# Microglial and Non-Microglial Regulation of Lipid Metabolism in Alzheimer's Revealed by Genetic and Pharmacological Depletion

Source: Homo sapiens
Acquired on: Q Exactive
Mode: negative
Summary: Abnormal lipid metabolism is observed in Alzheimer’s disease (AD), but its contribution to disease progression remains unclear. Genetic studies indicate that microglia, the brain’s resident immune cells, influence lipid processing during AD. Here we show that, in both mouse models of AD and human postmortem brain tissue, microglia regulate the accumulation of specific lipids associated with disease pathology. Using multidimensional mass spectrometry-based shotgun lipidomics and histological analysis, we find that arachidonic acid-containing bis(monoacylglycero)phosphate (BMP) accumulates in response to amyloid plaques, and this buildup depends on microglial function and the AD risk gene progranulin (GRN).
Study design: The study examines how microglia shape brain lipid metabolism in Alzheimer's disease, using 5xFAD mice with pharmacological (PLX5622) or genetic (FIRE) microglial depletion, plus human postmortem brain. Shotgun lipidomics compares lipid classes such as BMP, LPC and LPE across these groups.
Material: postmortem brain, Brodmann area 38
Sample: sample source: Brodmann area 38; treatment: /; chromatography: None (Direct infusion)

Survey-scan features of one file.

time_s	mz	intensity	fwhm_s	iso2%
154	782.491	8.3e4	9	-
154	551.901	6.5e4	4	-
154	906.651	6.5e4	3	-
155	760.536	8.9e4	9	-
155	657.480	7.8e4	14	-
156	604.358	8.7e4	16	-
156	745.514	7.6e4	12	-
156	864.604	7.6e4	3	-
156	617.365	7.4e4	5	-
156	753.556	5.9e4	5	-
156	908.917	5.5e4	3	-
156	858.920	4.9e4	5	-
157	799.561	5.6e4	7	-
158	866.497	1.1e5	5	-
158	592.358	1.0e5	6	-
158	606.875	9.7e4	14	-
158	581.366	9.0e4	9	-
158	788.586	8.6e4	14	-
158	856.600	8.6e4	4	-
158	878.621	7.8e4	6	-
158	585.483	7.0e4	4	-
158	820.540	6.4e4	7	-
158	780.584	6.3e4	10	-
158	755.572	6.0e4	5	-
158	682.440	5.9e4	9	-
158	696.600	1.0e5	14	-
158	804.559	9.9e4	9	-
158	565.433	9.6e4	6	-
158	936.930	9.6e4	12	-
158	788.488	9.6e4	5	-
158	960.926	9.5e4	5	-
158	897.577	9.3e4	10	-
158	876.579	9.2e4	9	-
158	826.509	8.8e4	10	-
158	794.498	8.7e4	4	-
158	916.844	8.6e4	8	-
158	700.981	8.5e4	6	-
158	850.515	8.5e4	7	-
158	723.490	8.0e4	5	-
158	858.614	7.6e4	7	-
